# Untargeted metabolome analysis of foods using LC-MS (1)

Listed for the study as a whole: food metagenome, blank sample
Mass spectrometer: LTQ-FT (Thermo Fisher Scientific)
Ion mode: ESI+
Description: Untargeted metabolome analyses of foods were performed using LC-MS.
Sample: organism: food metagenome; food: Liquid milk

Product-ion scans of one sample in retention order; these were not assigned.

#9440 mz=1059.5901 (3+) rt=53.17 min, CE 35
Mass rel_int
1020.6377 15
1172.1965 14
1218.3391 25
1369.0708 15
1839.8206 33
1933.2268 36
1936.7678 59
1944.5593 50
1949.2780 14
1950.6469 55
1954.2692 30
1962.1598 20
1966.6355 17
1967.7411 33
1971.4084 82
1981.0740 100
1985.5281 23
1986.8522 32
1993.9304 13
1995.7112 33
1997.0452 23
1999.1366 22

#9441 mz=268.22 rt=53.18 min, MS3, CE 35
Mass rel_int
212.0628 100
252.1469 9

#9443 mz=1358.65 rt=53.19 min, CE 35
Mass rel_int
474.4872 47
628.1122 39
793.8156 100
1197.5046 97
1232.8221 60
1285.1002 19
1286.0405 77
1322.4050 25

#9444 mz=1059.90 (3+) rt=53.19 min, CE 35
Mass rel_int
1829.0184 13
1840.2551 4
1879.7654 9
1883.3771 6
1901.6350 10
1922.7965 13
1930.5936 5
1932.9991 5
1942.6526 4
1948.5792 10
1960.3124 8
1967.3339 74
1968.3771 6
1971.5309 3
1975.2360 27
1976.4509 9
1977.2849 100
1977.9177 71
1982.4500 8
1997.1556 14
1998.3494 6
1999.2567 5

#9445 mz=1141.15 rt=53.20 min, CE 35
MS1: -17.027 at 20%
Mass rel_int
547.8321 23
773.5404 16
793.9246 37
858.6742 79
865.8715 40
890.9611 40
904.6212 23
924.9210 85
972.8325 71
995.7446 47
1026.4468 23
1032.6068 73
1033.6165 13
1042.6497 22
1078.8127 10
1089.5497 5
1091.2683 100

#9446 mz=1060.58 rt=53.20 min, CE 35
Mass rel_int
404.7004 37
582.4440 18
625.3898 23
724.1730 16
731.1423 18
742.6007 25
796.0575 17
859.4861 17
860.6323 26
883.0890 18
898.8314 21
924.6644 11
941.7821 23
957.0604 87
984.6748 14
994.5366 25
998.0981 23
1013.8660 60
1021.1270 100
1022.8768 16
1041.7545 30
1042.5908 14

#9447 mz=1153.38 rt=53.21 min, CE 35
Mass rel_int
467.5721 9
500.2297 10
559.2159 10
667.6674 8
759.7668 10
840.7051 9
857.4777 25
881.6592 19
891.1722 13
899.6123 9
905.8832 6
906.8204 7
921.9792 11
995.4209 12
1007.7682 23
1022.0031 8
1052.8055 6
1053.7676 33
1099.6852 13
1127.9683 65
1132.3068 21
1135.4539 100

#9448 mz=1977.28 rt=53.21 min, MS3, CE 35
Mass rel_int
1817.5649 5
1855.8477 12
1868.5154 100
1875.3953 12
1888.5637 14
1891.2300 24
1899.1694 21
1901.8608 6
1917.0432 37
1920.6963 87
1921.8933 17
1924.6379 6
1942.4624 13
1943.1599 27
1953.5129 7
1957.7095 5
1962.5303 8
1964.4644 5
1970.3396 6
1972.0283 6
1972.7056 17
1973.5132 9

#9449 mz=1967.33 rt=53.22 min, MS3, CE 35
Mass rel_int
1794.7327 3
1841.8547 6
1853.1143 3
1859.4709 3
1884.4358 100
1892.9116 11
1908.2375 6
1911.6443 4
1913.2170 6
1915.0701 5
1916.0347 29
1923.8738 6
1927.9451 4
1935.1633 9
1943.1204 39
1953.2844 5
1957.3999 18
1958.0564 8
1963.0759 3
1964.0134 3
1964.7556 11
1967.3066 5

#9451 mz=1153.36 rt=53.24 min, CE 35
Mass rel_int
410.2488 21
442.1346 14
541.5522 10
621.6812 13
753.2408 12
757.4410 17
828.9220 22
948.8052 23
997.2385 33
1000.4537 15
1007.5181 14
1017.6045 9
1018.7666 9
1033.7012 11
1035.6836 27
1053.6437 59
1054.6377 17
1123.3850 9
1125.6083 46
1132.4968 100
1134.7740 46
1135.6831 23

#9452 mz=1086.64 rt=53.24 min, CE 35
Mass rel_int
850.7932 86
922.2848 100
932.3993 82

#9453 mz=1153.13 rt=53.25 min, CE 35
Mass rel_int
409.9679 4
434.8246 6
467.5312 19
786.1570 26
836.1793 14
878.7720 11
894.2100 25
898.6350 17
991.6179 31
1035.9580 10
1036.8378 8
1052.6990 14
1053.7048 26
1057.5520 39
1134.8440 13
1136.1050 100

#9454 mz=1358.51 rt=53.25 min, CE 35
Mass rel_int
1231.8163 50
1245.2511 100
1323.3340 37

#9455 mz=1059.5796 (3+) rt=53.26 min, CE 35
Mass rel_int
632.9819 10
1013.5458 16
1020.5535 12
1031.5876 8
1042.3859 9
1218.4231 13
1368.7979 23
1474.2194 32
1855.9227 8
1932.8368 15
1935.9026 23
1937.1259 17
1957.2606 78
1960.0110 11
1981.5344 10
1982.6174 36
1988.3043 100
1992.7668 31
1995.1759 70
1996.1150 8
1997.0441 44
1999.0070 23

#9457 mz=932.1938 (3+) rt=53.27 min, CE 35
Mass rel_int
851.1680 22
893.3910 90
1027.2946 37
1151.7104 19
1177.8418 59
1282.7091 46
1836.9460 19
1866.7615 19
1894.0852 48
1925.4833 44
1938.4154 45
1943.4016 48
1950.4166 52
1954.6403 100
1962.1024 28
1970.9760 19
1976.5065 25
1977.4637 35
1983.4602 67
1985.6047 23
1986.2850 62
1992.5457 41

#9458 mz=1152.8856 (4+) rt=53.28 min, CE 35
Mass rel_int
1035.8745 11
1327.2886 17
1696.7606 13
1872.5598 49
1926.5814 15
1928.1818 33
1933.7810 17
1935.0245 13
1937.0116 15
1958.4309 15
1962.3195 11
1972.0878 20
1974.6117 13
1976.5299 100
1978.3743 23
1982.3739 17
1986.8468 32
1988.0007 27
1989.2758 97
1994.1619 11
1996.6331 30
1999.6664 27

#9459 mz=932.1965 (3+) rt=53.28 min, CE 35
Mass rel_int
742.3445 11
822.2825 17
850.8357 22
855.5204 9
893.2811 100
894.2216 10
898.6048 19
948.9279 14
1027.2506 57
1034.6667 10
1094.7540 13
1151.9492 14
1177.9048 81
1283.0089 94
1896.4960 41
1927.2078 13
1958.6195 10
1966.7230 21
1979.2540 41
1984.7982 33
1987.7137 22
1990.3220 56

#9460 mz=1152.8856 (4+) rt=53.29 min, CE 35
Mass rel_int
1053.7811 11
1135.2908 9
1332.0319 18
1491.1660 11
1873.9232 9
1907.3450 13
1931.6106 61
1939.5763 29
1955.2708 21
1957.5775 22
1959.2561 16
1974.3079 99
1977.6659 15
1983.7762 100
1984.3772 28
1986.6207 18
1988.6908 25
1989.7863 12
1993.5325 10
1995.0496 33
1997.6664 21
1999.8152 21

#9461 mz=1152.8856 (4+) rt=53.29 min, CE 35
Mass rel_int
1135.5988 7
1449.3275 7
1847.1869 18
1850.4955 12
1855.4469 26
1898.4232 12
1940.0715 10
1947.0057 100
1949.7684 59
1952.7224 10
1956.3337 9
1959.2019 9
1971.0157 13
1978.8289 9
1982.4183 26
1983.3387 6
1984.5935 15
1990.3280 13
1991.3690 6
1994.1497 5
1996.7582 5
1998.0216 17

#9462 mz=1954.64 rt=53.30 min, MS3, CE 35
Mass rel_int
1799.5735 15
1813.6458 19
1847.0732 9
1876.5532 10
1899.0566 18
1903.6011 36
1906.1143 22
1907.5686 100
1924.0923 18
1925.7234 18
1927.1267 14
1928.6038 25
1931.7988 75
1933.7112 42
1937.9048 10
1943.0608 93
1943.9792 10
1945.7444 19
1946.5769 17
1947.3660 57
1950.6023 16
1951.7200 80

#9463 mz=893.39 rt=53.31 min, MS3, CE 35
Mass rel_int
324.5944 20
355.3056 28
498.2994 47
512.6872 20
534.2395 24
567.4964 9
578.7344 26
625.1802 22
625.7840 8
668.7492 64
736.9045 33
757.0344 52
766.0498 100
802.0202 19
817.9953 27
822.6338 89
836.7216 19
851.5737 42
855.5426 66

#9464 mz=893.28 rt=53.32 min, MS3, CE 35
Mass rel_int
323.9525 6
461.7321 12
475.2289 7
485.0510 7
512.2427 9
518.1226 5
560.4866 11
574.6417 10
591.4329 7
625.5539 10
647.3922 15
666.4256 8
737.0494 13
765.8163 24
781.3438 23
801.4819 19
802.4219 14
820.0266 8
822.2417 9
850.8428 23
855.5149 100
864.9426 7

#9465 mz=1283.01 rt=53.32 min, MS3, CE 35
Mass rel_int
664.2679 29
682.0984 34
798.4761 30
799.5224 29
861.5767 45
921.6356 44
1016.0248 39
1016.6277 27
1072.5609 59
1073.2142 40
1105.8813 33
1112.6235 77
1118.1941 26
1131.7336 42
1140.0782 66
1154.2333 40
1162.7661 32
1203.7217 53
1217.3220 100
1218.4186 30
1226.4734 47
1230.6393 44

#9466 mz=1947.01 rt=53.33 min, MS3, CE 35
Mass rel_int
1743.7786 6
1779.6230 8
1813.5842 3
1827.7109 7
1856.7249 100
1865.2029 4
1870.4585 14
1888.9314 7
1893.5083 11
1896.4290 15
1897.5171 9
1899.2939 11
1907.0632 4
1908.7939 8
1912.4768 4
1920.3110 4
1925.3413 14
1928.5791 4
1931.9714 3
1934.8704 6
1939.4143 29
1944.0117 21

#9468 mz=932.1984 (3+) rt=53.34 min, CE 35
Mass rel_int
742.4241 13
822.4106 23
850.9853 17
855.5554 14
893.1801 100
898.6858 14
949.0386 16
1027.0747 39
1094.6669 13
1151.8601 15
1177.7983 67
1282.8566 74
1334.6776 10
1643.7244 7
1700.8483 7
1918.1681 16
1946.3436 12
1954.8099 13
1988.4401 17
1989.3352 15
1994.0066 15
1996.0226 9

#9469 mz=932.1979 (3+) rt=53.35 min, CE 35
Mass rel_int
547.8585 8
742.4575 12
765.8669 10
822.5872 23
851.0080 23
855.4628 14
893.2569 100
898.6077 15
949.1439 18
1027.2125 51
1055.9230 9
1094.7703 16
1151.7544 18
1177.8320 68
1282.9713 85
1700.7743 8
1895.3583 13
1920.3661 14
1967.0541 8
1973.4138 21
1982.4227 8
1992.1370 11

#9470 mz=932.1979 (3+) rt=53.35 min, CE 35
Mass rel_int
822.3701 16
850.9422 13
893.1463 74
948.9305 15
1027.0938 46
1151.8101 16
1177.6731 52
1282.7103 49
1816.4299 42
1914.0121 48
1918.2145 24
1930.7133 28
1937.4811 23
1958.2732 22
1967.3771 45
1981.5461 16
1982.7679 72
1988.7600 100
1990.0779 28
1992.9545 39
1993.6658 26
1998.1666 48

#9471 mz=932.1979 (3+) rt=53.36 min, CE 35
Mass rel_int
742.3828 9
765.9962 7
822.6611 10
851.0115 17
855.7876 13
893.4122 100
898.6164 8
949.1250 9
1027.3445 37
1028.2180 8
1094.7914 7
1151.7775 12
1177.6096 26
1178.3546 30
1283.2142 64
1941.0183 11
1958.4388 26
1974.1075 20
1979.7306 12
1983.8029 7
1993.4122 13
1996.4889 8

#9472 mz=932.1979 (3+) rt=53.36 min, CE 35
Mass rel_int
742.4182 10
822.6264 12
823.4839 10
851.1973 10
855.8546 24
893.7180 100
898.6316 11
949.3934 6
1027.5079 47
1028.1860 19
1094.7805 9
1095.8217 9
1151.6675 9
1152.8124 11
1178.0542 35
1178.7192 47
1283.1655 35
1283.7906 59
1335.6061 11
1985.3676 77
1986.7477 16
1996.6632 25

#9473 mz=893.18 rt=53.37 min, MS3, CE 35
Mass rel_int
415.4742 8
421.6423 11
583.4797 26
667.9088 12
672.7345 9
688.7000 9
697.4915 35
721.3770 12
737.0818 20
781.6523 23
783.5660 6
785.4911 10
801.5478 10
805.4380 6
818.0751 18
822.4205 29
838.9363 14
846.3469 36
846.9775 11
850.9742 45
855.5106 100
882.9507 10

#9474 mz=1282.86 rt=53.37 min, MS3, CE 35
Mass rel_int
715.2200 30
783.4532 58
799.4827 28
971.1033 35
976.0295 28
990.4060 29
995.6654 41
1002.2546 31
1041.0413 26
1046.7296 31
1052.5991 38
1075.5850 26
1077.5037 32
1089.0762 48
1112.1748 39
1119.9963 40
1154.5754 23
1177.6146 100
1203.5863 30
1218.2419 74
1226.2448 81
1252.3477 26

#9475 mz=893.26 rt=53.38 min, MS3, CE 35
Mass rel_int
439.6401 8
475.3012 11
489.5532 9
512.3453 8
517.8735 21
574.9552 19
625.5179 24
655.6956 9
667.9388 33
672.1893 23
688.5072 11
709.4176 17
730.5909 37
765.9977 35
781.5483 37
785.4848 30
789.8735 11
801.8438 9
817.6774 36
822.3194 88
850.8600 49
855.5966 100

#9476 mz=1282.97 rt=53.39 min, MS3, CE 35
Mass rel_int
573.3835 28
752.5063 29
758.6970 37
768.5327 32
921.8372 52
1012.7446 27
1020.7346 60
1063.8771 40
1092.6300 28
1112.2026 100
1132.0409 39
1137.2053 73
1146.5876 29
1177.7227 36
1209.0134 36
1217.2828 39
1218.2437 98
1226.2981 67
1230.6902 53
1251.0447 38
1253.4476 27
1268.8428 42

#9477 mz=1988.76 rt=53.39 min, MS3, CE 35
Mass rel_int
1840.7822 21
1877.8274 9
1912.8660 22
1933.9409 18
1943.6765 83
1949.3203 5
1951.1812 55
1952.0068 34
1954.0388 7
1961.1980 8
1965.8015 4
1966.6587 5
1967.5625 8
1969.0142 19
1973.1648 7
1974.5530 100
1975.7168 30
1977.9065 20
1980.7595 6
1982.0378 8
1983.7844 18
1986.7268 7

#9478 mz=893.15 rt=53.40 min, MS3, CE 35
Mass rel_int
317.2682 35
393.5279 10
489.2509 38
615.9293 18
617.3270 25
667.8951 41
712.3643 17
801.3237 96
851.0002 24
855.4884 100
856.7484 33

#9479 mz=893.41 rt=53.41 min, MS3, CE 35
Mass rel_int
512.8958 11
602.1747 26
616.1570 11
624.5849 10
654.3431 12
668.5616 26
672.8155 36
744.4094 30
753.8600 13
766.0950 100
781.6063 30
785.9808 30
822.4551 83
836.6255 28
842.4717 16
846.1695 28
849.6216 45
851.1100 50
855.7453 80
856.4528 18
858.4786 30
886.7791 13

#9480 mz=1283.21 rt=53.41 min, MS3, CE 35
Mass rel_int
586.5776 29
921.5109 37
950.6150 31
1008.0526 33
1016.2238 31
1034.9064 37
1071.5946 35
1072.8455 44
1077.4182 45
1114.8947 45
1132.7173 65
1146.1121 40
1176.7034 30
1177.9036 29
1203.3390 49
1226.5059 100
1227.9434 37
1230.9150 81
1240.4568 40
1261.1085 36
1265.3977 31
1269.0052 36

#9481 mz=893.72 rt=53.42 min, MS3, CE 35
Mass rel_int
597.4427 19
616.3228 29
625.4970 17
668.6312 22
672.7944 33
673.4260 15
763.9136 28
765.7825 49
781.5571 24
782.7348 23
796.4631 37
818.0427 57
820.4988 28
822.6933 48
823.6613 42
824.7157 24
846.7746 27
848.8251 23
851.3397 100
855.9782 92
857.2784 22
865.4826 33

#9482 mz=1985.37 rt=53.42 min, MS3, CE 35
Mass rel_int
1824.5715 5
1845.1895 10
1862.3650 29
1915.6545 20
1918.7593 18
1938.1775 6
1946.4319 9
1952.7969 16
1955.3201 100
1956.5569 7
1961.0027 25
1961.8342 13
1962.9783 5
1966.8271 5
1967.5974 6
1970.2483 6
1973.3931 42
1975.9719 16
1977.9270 12
1979.4836 35
1980.4211 10
1983.2927 7

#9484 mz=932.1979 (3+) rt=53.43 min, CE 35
Mass rel_int
742.5558 10
765.8831 10
822.3348 18
850.8331 15
855.4435 9
893.1849 100
898.7396 12
948.8768 10
965.9766 5
1027.1687 40
1094.7318 12
1151.8914 21
1177.6527 44
1282.7297 66
1334.5386 11
1929.3685 20
1933.8470 6
1940.1896 8
1962.1752 16
1980.4939 9
1988.4799 8
1993.7712 13

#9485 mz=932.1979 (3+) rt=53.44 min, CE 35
Mass rel_int
576.6091 7
731.2095 6
742.3874 11
765.8771 11
822.5306 27
851.0845 24
855.6149 16
893.3450 100
898.7507 10
914.5185 7
949.1257 13
1027.3201 43
1094.7224 14
1151.7723 15
1177.9232 61
1282.9471 74
1334.5791 15
1643.7776 6
1900.7678 21
1984.5348 9
1995.6171 12
1999.2064 7

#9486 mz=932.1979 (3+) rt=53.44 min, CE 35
Mass rel_int
1763.7758 10
1866.3378 6
1868.3949 12
1906.6770 9
1926.0558 13
1928.4622 7
1936.7047 19
1950.8351 24
1952.8856 7
1959.5237 27
1960.9940 8
1963.1876 44
1964.2590 8
1968.7982 6
1975.1351 12
1980.3912 19
1986.9213 13
1989.4901 6
1990.2877 9
1991.9332 12
1993.6722 10
1997.2289 100

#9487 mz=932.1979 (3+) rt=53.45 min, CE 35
Mass rel_int
742.4683 12
766.0513 6
822.5308 25
851.2103 23
855.6187 11
893.3976 100
894.5986 6
898.6011 13
948.8973 7
1027.4325 52
1055.7649 6
1094.6833 12
1095.7510 6
1151.7878 15
1177.5957 15
1178.2416 48
1282.7169 25
1283.3971 54
1334.6005 7
1921.9325 9
1983.2130 16
1992.5328 9

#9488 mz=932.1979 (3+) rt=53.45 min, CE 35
Mass rel_int
742.4042 9
766.3872 12
822.6766 19
851.5140 13
855.9457 19
893.6935 100
898.6450 11
899.6283 9
949.6911 10
1027.4901 35
1028.1083 21
1094.7426 7
1151.7861 10
1152.8506 10
1178.0311 34
1178.7245 38
1283.1512 44
1283.8722 49
1888.9747 9
1967.0536 9
1991.1696 18
1996.9934 11

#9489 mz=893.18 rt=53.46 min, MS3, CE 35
Mass rel_int
324.3052 14
326.5109 14
339.3700 14
355.1239 11
504.0797 55
616.0785 17
657.7018 32
667.9152 18
670.2878 10
672.5114 32
711.6238 9
712.7720 49
737.7968 12
751.9234 11
791.9998 25
822.4091 100
824.5633 43
843.4330 21
849.6837 21
850.9274 49
855.3484 52
864.4833 37

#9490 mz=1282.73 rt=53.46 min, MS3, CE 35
Mass rel_int
563.1329 27
781.6610 29
847.3207 36
869.2578 26
941.7587 24
961.6755 22
1002.5564 38
1006.5459 23
1034.6521 26
1052.8615 28
1072.6843 25
1098.1508 27
1112.0988 100
1139.6113 34
1141.6980 25
1147.1750 55
1156.2096 35
1208.8247 32
1218.3064 81
1226.1899 33
1230.7898 74
1260.1411 36

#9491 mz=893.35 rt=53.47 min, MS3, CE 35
Mass rel_int
418.8116 8
567.6786 6
617.0251 7
624.2437 6
625.4804 8
668.0233 12
711.6573 6
766.1038 9
768.4360 9
781.5707 27
785.3540 12
801.3281 11
817.8675 17
822.3204 69
843.5679 13
846.2343 15
849.5193 8
851.1260 26
855.5402 100
856.9802 8
858.5396 8
864.6658 26

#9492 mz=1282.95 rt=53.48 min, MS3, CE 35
Mass rel_int
557.6342 39
843.3977 40
845.9286 53
853.6282 47
914.1860 73
921.7078 59
1032.3883 45
1052.8486 39
1074.5193 55
1077.3252 44
1131.8789 100
1154.0889 81
1170.2184 41
1177.5983 44
1184.9418 50
1203.8931 55
1205.6648 50
1208.5126 49
1231.0142 72
1245.1404 45
1260.8076 85
1268.6840 56

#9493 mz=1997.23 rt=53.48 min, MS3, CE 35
Mass rel_int
1880.5762 8
1902.9700 56
1911.5452 8
1918.8518 15
1924.3108 19
1927.9761 61
1929.0630 31
1931.4802 9
1938.5222 15
1945.5632 11
1946.5195 100
1958.1951 14
1961.6750 17
1965.7258 11
1969.3262 10
1970.2307 8
1981.7905 20
1985.7158 60
1987.3250 11
1988.3286 16
1989.1521 9
1990.2610 9

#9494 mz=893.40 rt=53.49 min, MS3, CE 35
Mass rel_int
433.0028 8
465.4062 6
512.4299 14
541.5651 12
589.6317 7
668.5286 14
672.4349 6
737.2210 8
766.0298 17
766.7596 18
769.5154 15
780.7654 7
781.7543 19
785.7441 11
795.6203 11
800.9857 8
822.4277 16
849.4553 32
851.1467 38
851.8237 12
855.6458 100
857.0895 7

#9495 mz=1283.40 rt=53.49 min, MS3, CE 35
Mass rel_int
670.3401 29
671.7123 39
772.4292 38
865.3098 28
869.7628 33
917.9276 54
921.6959 33
995.7029 41
1016.6982 39
1020.4911 47
1047.9583 32
1052.7234 83
1073.1351 35
1099.2914 30
1112.9230 94
1154.4380 65
1169.2318 46
1178.3264 43
1185.0430 66
1218.5392 46
1230.9193 100
1259.9102 55

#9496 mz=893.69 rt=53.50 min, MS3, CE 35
Mass rel_int
419.7810 7
476.1846 16
518.4478 7
574.5967 9
616.5849 17
668.4016 17
738.5103 12
745.3203 16
745.9908 8
766.0034 43
781.5924 9
785.3783 40
812.1763 11
818.1937 14
822.8279 73
842.2037 9
849.8025 8
850.7729 25
851.4091 18
855.8539 100
864.6730 9
865.4745 15

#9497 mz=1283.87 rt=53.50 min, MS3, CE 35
Mass rel_int
729.7558 24
895.3774 23
942.8931 25
993.6781 32
1016.7175 29
1023.3032 61
1052.8950 58
1056.4470 32
1079.6763 25
1081.5608 63
1128.5634 26
1185.6788 35
1201.1622 36
1204.6340 26
1205.5212 23
1218.2742 47
1218.9844 100
1226.6655 88
1230.8048 23
1260.5232 23
1261.3937 29
1269.2048 25

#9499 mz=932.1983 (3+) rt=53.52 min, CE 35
Mass rel_int
822.3751 12
845.9289 9
893.0934 100
949.0341 17
1027.0830 27
1094.8281 17
1151.9011 12
1177.6294 31
1282.6498 38
1910.0607 54
1944.0159 35
1966.8392 60
1969.1409 19
1979.0509 24
1979.8300 30
1981.7786 13
1985.0735 25
1992.3376 9
1993.3973 28
1995.6678 34
1996.6595 20
1997.8473 18

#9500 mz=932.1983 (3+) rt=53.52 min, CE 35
Mass rel_int
742.5919 7
766.1862 10
822.3445 14
823.0323 10
851.1396 15
855.6586 13
893.4700 100
898.6658 11
949.1169 13
1027.0542 17
1027.7285 24
1094.7611 10
1151.8147 11
1152.7812 7
1177.6553 25
1178.3113 34
1282.4752 7
1283.2252 63
1946.2833 20
1990.4182 19
1992.3572 7
1993.3641 7

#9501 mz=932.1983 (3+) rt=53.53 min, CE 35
Mass rel_int
548.0558 9
742.4212 8
766.1121 10
822.6922 21
851.2479 15
852.0778 7
855.9637 18
893.0814 8
893.6969 100
898.6552 10
949.3765 11
1027.0631 8
1027.7661 48
1094.7271 9
1151.7371 15
1152.8176 15
1178.1145 41
1178.7351 32
1283.4528 81
1284.4213 10
1992.1256 21
1992.7904 8

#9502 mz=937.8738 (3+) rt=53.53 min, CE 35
Mass rel_int
1847.5206 13
1880.3768 46
1911.1425 7
1925.8446 11
1928.4127 8
1939.3103 24
1942.4485 8
1946.8533 6
1953.6136 12
1955.2257 11
1961.1023 33
1962.0516 6
1967.6130 25
1973.3463 17
1974.3879 9
1978.1796 63
1984.0214 15
1986.2006 7
1990.8595 10
1991.5311 13
1993.3430 14
1997.3546 100

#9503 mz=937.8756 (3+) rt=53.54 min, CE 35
Mass rel_int
826.6780 12
874.3354 10
924.3721 14
1863.7697 21
1867.2535 13
1870.6042 21
1894.5613 21
1923.2032 16
1928.7853 27
1934.9437 18
1947.0975 42
1954.4548 21
1961.7444 16
1964.5175 34
1967.6633 18
1968.5446 11
1970.4540 17
1973.2347 10
1975.4520 11
1980.7367 32
1981.7506 18
1990.9050 100

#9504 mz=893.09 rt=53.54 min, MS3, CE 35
Mass rel_int
667.6863 100
851.1400 38

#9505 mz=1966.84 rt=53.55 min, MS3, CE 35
Mass rel_int
1858.3823 25
1873.7898 36
1882.0259 36
1885.2007 11
1900.3384 11
1901.3958 22
1902.3242 50
1906.5359 100
1907.6562 26
1908.5967 9
1910.1663 43
1924.7742 40
1925.5857 22
1927.6333 32
1930.7109 13
1934.2461 47
1941.7888 38
1946.3748 22
1948.5454 23
1953.7585 65
1955.9094 46
1962.9880 27
